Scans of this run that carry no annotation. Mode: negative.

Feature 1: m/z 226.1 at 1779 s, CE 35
High (above 20% of base peak) at m/z 179.9.
Mid (5-20%) at m/z 179.0, 181.9.
Low (below 5%) at m/z 183.2.

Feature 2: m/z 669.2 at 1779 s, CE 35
High (above 20% of base peak) at m/z 398.3, 489.1, 506.5, 548.8, 571.2, 578.4, 579.2, 609.1, 620.4, 623.1, 623.8, 625.2, 651.5, 653.3.
Mid (5-20%) at m/z 325.0, 519.3, 567.1, 647.1.

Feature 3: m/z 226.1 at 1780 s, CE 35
High (above 20% of base peak) at m/z 179.9.
Mid (5-20%) at m/z 179.0.
Low (below 5%) at m/z 207.9.

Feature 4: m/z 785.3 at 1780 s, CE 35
High (above 20% of base peak) at m/z 383.3, 545.2, 605.3.
Mid (5-20%) at m/z 443.3, 461.2, 623.2.

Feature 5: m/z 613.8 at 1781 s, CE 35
High (above 20% of base peak) at m/z 237.0, 339.1, 361.4, 408.2, 434.2, 451.2, 452.3, 487.0, 493.1, 525.5, 566.9, 567.5, 583.3, 591.3, 592.1, 595.4, 596.2, 597.3.

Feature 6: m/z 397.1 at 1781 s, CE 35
High (above 20% of base peak) at m/z 323.2, 351.2.
Mid (5-20%) at m/z 350.6, 379.1.
Low (below 5%) at m/z 305.0, 307.2, 361.1, 369.0.

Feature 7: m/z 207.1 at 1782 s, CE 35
High (above 20% of base peak) at m/z 143.0, 161.0, 163.0.
Mid (5-20%) at m/z 109.0, 128.9, 178.9, 192.2.
Low (below 5%) at m/z 74.9, 117.1.

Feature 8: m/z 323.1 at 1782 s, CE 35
High (above 20% of base peak) at m/z 100.9, 113.0, 143.0, 160.9, 233.0, 277.1, 305.2.
Mid (5-20%) at m/z 119.0, 130.9, 179.0, 203.2, 221.0, 235.2, 263.1, 275.1, 293.2.
Low (below 5%) at m/z 125.0.

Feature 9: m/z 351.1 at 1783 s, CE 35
High (above 20% of base peak) at m/z 305.1.
Low (below 5%) at m/z 189.0, 323.1.

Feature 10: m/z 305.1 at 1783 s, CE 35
High (above 20% of base peak) at m/z 113.1, 124.9, 127.0, 143.0, 160.9, 178.9, 197.1, 215.1, 226.9, 233.0, 245.1, 259.1, 261.1, 275.1, 287.1.
Mid (5-20%) at m/z 100.9, 155.0, 177.0.

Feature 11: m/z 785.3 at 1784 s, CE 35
High (above 20% of base peak) at m/z 383.1, 545.3, 605.4, 623.4.
Mid (5-20%) at m/z 443.2, 461.2, 767.2.
Low (below 5%) at m/z 693.4.

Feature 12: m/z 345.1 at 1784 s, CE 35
High (above 20% of base peak) at m/z 221.1, 299.0, 301.2.
Mid (5-20%) at m/z 119.0, 136.8, 164.9, 182.8, 223.0, 241.3, 249.1, 255.2, 271.4, 280.8, 283.2, 285.3, 315.4, 317.1, 327.2.

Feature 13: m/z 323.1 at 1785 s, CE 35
High (above 20% of base peak) at m/z 101.0, 113.0, 143.0, 161.0, 179.1, 220.9, 233.1, 277.1, 305.1.
Mid (5-20%) at m/z 124.9, 130.8, 167.1, 203.1, 215.0, 235.1, 263.1, 275.1, 293.2.

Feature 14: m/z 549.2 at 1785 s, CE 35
High (above 20% of base peak) at m/z 503.3.

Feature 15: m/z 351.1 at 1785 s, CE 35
High (above 20% of base peak) at m/z 305.1.
Mid (5-20%) at m/z 189.1.

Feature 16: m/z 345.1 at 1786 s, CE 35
High (above 20% of base peak) at m/z 299.1, 301.1.
Mid (5-20%) at m/z 136.9, 165.1, 198.9, 221.0, 223.0, 239.0, 285.1, 302.2, 303.3, 327.1.
Low (below 5%) at m/z 183.0, 259.2, 260.1, 273.1, 286.9.

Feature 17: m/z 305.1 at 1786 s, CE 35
High (above 20% of base peak) at m/z 112.9, 125.0, 127.0, 143.0, 160.9, 215.0, 233.2, 245.1, 259.1, 261.1, 275.1, 287.1.
Mid (5-20%) at m/z 100.9, 158.9, 179.0, 197.0, 231.1, 277.1.

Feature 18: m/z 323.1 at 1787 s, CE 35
High (above 20% of base peak) at m/z 100.9, 112.9, 143.0, 161.0, 233.0, 277.1, 305.2.
Mid (5-20%) at m/z 118.9, 125.1, 131.0, 166.9, 179.0, 203.1, 221.1, 235.1, 263.0, 275.1, 293.1.

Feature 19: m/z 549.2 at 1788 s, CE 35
High (above 20% of base peak) at m/z 503.2.

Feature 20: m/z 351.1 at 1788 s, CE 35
High (above 20% of base peak) at m/z 305.0.
Mid (5-20%) at m/z 323.1.
Low (below 5%) at m/z 291.2.

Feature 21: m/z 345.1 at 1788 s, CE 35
High (above 20% of base peak) at m/z 221.0, 299.1, 301.1.
Mid (5-20%) at m/z 137.0, 162.9, 165.1, 201.2, 223.3, 225.1, 263.1, 273.3, 283.2, 285.1, 300.4, 315.3, 317.2, 327.2, 328.3.

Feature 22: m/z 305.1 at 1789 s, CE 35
High (above 20% of base peak) at m/z 100.9, 113.0, 124.9, 126.9, 131.0, 142.9, 161.1, 178.9, 197.0, 209.1, 215.1, 231.0, 245.0, 259.0, 260.9, 275.1, 287.2.
Mid (5-20%) at m/z 277.2.

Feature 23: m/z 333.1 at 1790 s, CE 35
High (above 20% of base peak) at m/z 287.1.

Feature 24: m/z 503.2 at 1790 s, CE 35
High (above 20% of base peak) at m/z 160.9, 179.0, 221.1, 262.6, 323.2, 341.1, 413.1.
Mid (5-20%) at m/z 153.1, 167.1, 222.9, 281.1, 325.3, 365.1, 383.2, 457.1, 484.4, 485.3.
Low (below 5%) at m/z 163.2.

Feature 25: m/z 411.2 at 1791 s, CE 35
High (above 20% of base peak) at m/z 365.2.

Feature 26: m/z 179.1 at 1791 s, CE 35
High (above 20% of base peak) at m/z 107.9, 135.9, 144.0, 162.0, 163.0.
Mid (5-20%) at m/z 88.1, 88.9, 90.0, 92.9, 109.2, 120.0, 123.8, 131.8, 134.9, 143.1, 151.2, 152.0.
Low (below 5%) at m/z 107.0.

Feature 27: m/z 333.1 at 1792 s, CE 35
High (above 20% of base peak) at m/z 287.1.

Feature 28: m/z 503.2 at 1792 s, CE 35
High (above 20% of base peak) at m/z 161.0, 179.0, 323.0, 341.2, 413.3, 457.2.
Mid (5-20%) at m/z 143.1, 220.9, 229.2, 262.8, 280.9, 340.4, 377.3, 430.1, 443.2, 459.2, 484.6, 485.4.

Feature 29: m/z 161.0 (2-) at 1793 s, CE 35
High (above 20% of base peak) at m/z 89.0, 96.9, 100.9, 112.9, 131.0, 143.0.
Mid (5-20%) at m/z 59.0, 70.9, 72.9, 83.0, 84.8, 86.8, 99.1, 102.8, 115.0, 124.9, 132.9.

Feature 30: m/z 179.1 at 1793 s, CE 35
High (above 20% of base peak) at m/z 118.9, 136.1, 152.1, 162.1, 163.0.
Mid (5-20%) at m/z 89.0, 90.1, 90.9, 107.1, 116.2, 120.0, 132.0, 138.4, 144.0, 150.3.
Low (below 5%) at m/z 99.9, 125.9.

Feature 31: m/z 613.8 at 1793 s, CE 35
High (above 20% of base peak) at m/z 277.1, 309.4, 380.2, 383.3, 394.4, 404.8, 433.4, 434.3, 502.6, 524.3, 537.5, 553.5, 554.3, 567.1, 569.4, 570.5, 595.3, 596.1.

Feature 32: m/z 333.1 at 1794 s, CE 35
High (above 20% of base peak) at m/z 287.1.

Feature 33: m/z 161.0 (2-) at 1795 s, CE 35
High (above 20% of base peak) at m/z 82.9, 89.0, 97.0, 100.9, 113.0, 130.9, 143.0.
Mid (5-20%) at m/z 58.9, 70.9, 72.9, 74.9, 80.8, 84.8, 99.0, 114.8, 116.9, 124.9, 133.0.

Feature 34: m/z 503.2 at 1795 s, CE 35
High (above 20% of base peak) at m/z 161.0, 179.1, 323.1.
Mid (5-20%) at m/z 193.1, 221.2, 262.8, 280.9, 305.3, 340.3, 341.2, 413.1, 442.6, 443.3, 457.3, 458.4, 459.2, 485.2.
Low (below 5%) at m/z 229.2.

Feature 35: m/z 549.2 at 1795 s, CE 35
High (above 20% of base peak) at m/z 504.2.
Mid (5-20%) at m/z 370.2, 388.2, 454.0, 458.2, 506.3, 532.0.
Low (below 5%) at m/z 348.1, 456.4.

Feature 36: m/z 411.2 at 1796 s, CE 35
High (above 20% of base peak) at m/z 365.2.
Mid (5-20%) at m/z 249.1.
Low (below 5%) at m/z 248.1.

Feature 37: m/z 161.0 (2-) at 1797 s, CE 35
High (above 20% of base peak) at m/z 83.0, 88.9, 96.9, 100.9, 113.0, 114.9, 131.0, 133.1, 143.0.
Mid (5-20%) at m/z 58.8, 70.8, 73.0, 74.9, 84.9, 86.8, 99.0, 116.9, 125.1.

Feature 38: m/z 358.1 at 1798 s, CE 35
High (above 20% of base peak) at m/z 177.0, 180.1, 238.0.
Mid (5-20%) at m/z 129.0, 163.1, 220.1, 250.1, 340.2.
Low (below 5%) at m/z 132.0.

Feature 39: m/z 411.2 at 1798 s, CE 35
High (above 20% of base peak) at m/z 365.1.
Mid (5-20%) at m/z 248.1, 381.3.
Low (below 5%) at m/z 249.1, 367.0.

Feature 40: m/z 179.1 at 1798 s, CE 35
High (above 20% of base peak) at m/z 88.9, 90.0, 119.0, 119.9, 136.0, 144.1, 152.1, 162.0, 163.1.
Mid (5-20%) at m/z 87.6, 95.1, 106.8, 110.0, 113.9, 116.0, 131.9, 138.1, 150.1.

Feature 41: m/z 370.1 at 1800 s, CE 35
High (above 20% of base peak) at m/z 323.2, 324.1.

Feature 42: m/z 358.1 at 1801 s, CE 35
High (above 20% of base peak) at m/z 180.0, 238.1.
Mid (5-20%) at m/z 128.9, 177.1, 220.1, 250.0, 340.2.
Low (below 5%) at m/z 163.1.

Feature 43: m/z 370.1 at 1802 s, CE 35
High (above 20% of base peak) at m/z 323.1, 324.1.

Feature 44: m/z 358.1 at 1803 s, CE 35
High (above 20% of base peak) at m/z 180.1, 238.1.
Mid (5-20%) at m/z 129.0, 163.0, 177.1, 220.1.
Low (below 5%) at m/z 250.1.

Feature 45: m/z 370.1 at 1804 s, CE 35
High (above 20% of base peak) at m/z 323.1, 324.1.

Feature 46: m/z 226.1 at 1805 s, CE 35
High (above 20% of base peak) at m/z 180.0.
Mid (5-20%) at m/z 154.0, 178.8, 207.9.
Low (below 5%) at m/z 164.1, 183.7.

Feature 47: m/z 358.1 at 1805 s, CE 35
High (above 20% of base peak) at m/z 177.0, 180.0, 181.0, 238.1, 239.1.
Mid (5-20%) at m/z 128.9, 179.4, 220.1, 341.2.
Low (below 5%) at m/z 163.0, 250.0, 313.2.

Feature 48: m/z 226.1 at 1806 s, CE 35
High (above 20% of base peak) at m/z 180.1, 182.1.
Mid (5-20%) at m/z 179.0.
Low (below 5%) at m/z 154.1, 207.8.

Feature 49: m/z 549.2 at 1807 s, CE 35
High (above 20% of base peak) at m/z 504.3.
Mid (5-20%) at m/z 506.3.

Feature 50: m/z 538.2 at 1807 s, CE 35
High (above 20% of base peak) at m/z 358.2, 377.0, 385.0, 412.4, 417.7, 422.3, 447.6, 448.3, 454.1, 459.9, 484.4, 492.0, 494.0, 495.4, 508.3.
Mid (5-20%) at m/z 376.2, 423.3, 478.3.

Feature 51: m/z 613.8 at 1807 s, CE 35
High (above 20% of base peak) at m/z 397.1, 425.5, 433.2, 449.2, 451.0, 490.4, 493.3, 497.2, 499.4, 505.1, 518.3, 523.2, 544.3, 567.4, 595.1, 596.5, 604.8.
Mid (5-20%) at m/z 436.3.

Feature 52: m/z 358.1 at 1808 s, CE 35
High (above 20% of base peak) at m/z 177.0, 180.0, 181.1, 238.0, 239.1.
Mid (5-20%) at m/z 129.0, 220.1, 315.3, 341.2.
Low (below 5%) at m/z 178.0, 179.1, 221.2, 250.1, 296.2.

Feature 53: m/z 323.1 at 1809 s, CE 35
High (above 20% of base peak) at m/z 101.0, 112.9, 143.0, 161.0, 233.0, 277.2, 305.1.
Mid (5-20%) at m/z 118.8, 125.1, 131.0, 179.0, 203.1, 221.1, 235.0, 263.2, 275.1, 293.2.
Low (below 5%) at m/z 167.0.

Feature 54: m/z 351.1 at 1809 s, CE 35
High (above 20% of base peak) at m/z 305.1.
Mid (5-20%) at m/z 323.2.

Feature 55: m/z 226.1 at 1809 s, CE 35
High (above 20% of base peak) at m/z 180.0.
Mid (5-20%) at m/z 178.9, 182.1, 211.4.

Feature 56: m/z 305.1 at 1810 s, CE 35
High (above 20% of base peak) at m/z 113.0, 125.0, 143.0, 161.0, 167.1, 179.0, 197.2, 215.1, 231.2, 245.0, 259.1, 261.2, 275.2, 287.2.
Mid (5-20%) at m/z 97.0, 127.0, 186.9, 277.1.

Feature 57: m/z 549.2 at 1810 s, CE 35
High (above 20% of base peak) at m/z 504.3.
Mid (5-20%) at m/z 350.2, 358.3, 459.3, 469.2, 531.8.
Low (below 5%) at m/z 365.5, 380.1, 454.4, 478.1, 488.2, 533.1.

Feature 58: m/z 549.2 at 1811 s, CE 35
High (above 20% of base peak) at m/z 503.2.
Low (below 5%) at m/z 531.2.

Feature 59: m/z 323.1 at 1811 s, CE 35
High (above 20% of base peak) at m/z 101.0, 113.0, 143.0, 161.0, 179.0, 233.1, 277.0, 305.1.
Mid (5-20%) at m/z 119.0, 125.0, 130.9, 203.1, 221.1, 235.1, 251.1, 263.2, 275.0, 293.1.

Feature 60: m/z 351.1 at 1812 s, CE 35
High (above 20% of base peak) at m/z 305.1.

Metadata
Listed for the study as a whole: food metagenome, blank sample
Acquired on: LTQ-FT (Thermo Fisher Scientific)
This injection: food: Honey; organism: food metagenome
Title: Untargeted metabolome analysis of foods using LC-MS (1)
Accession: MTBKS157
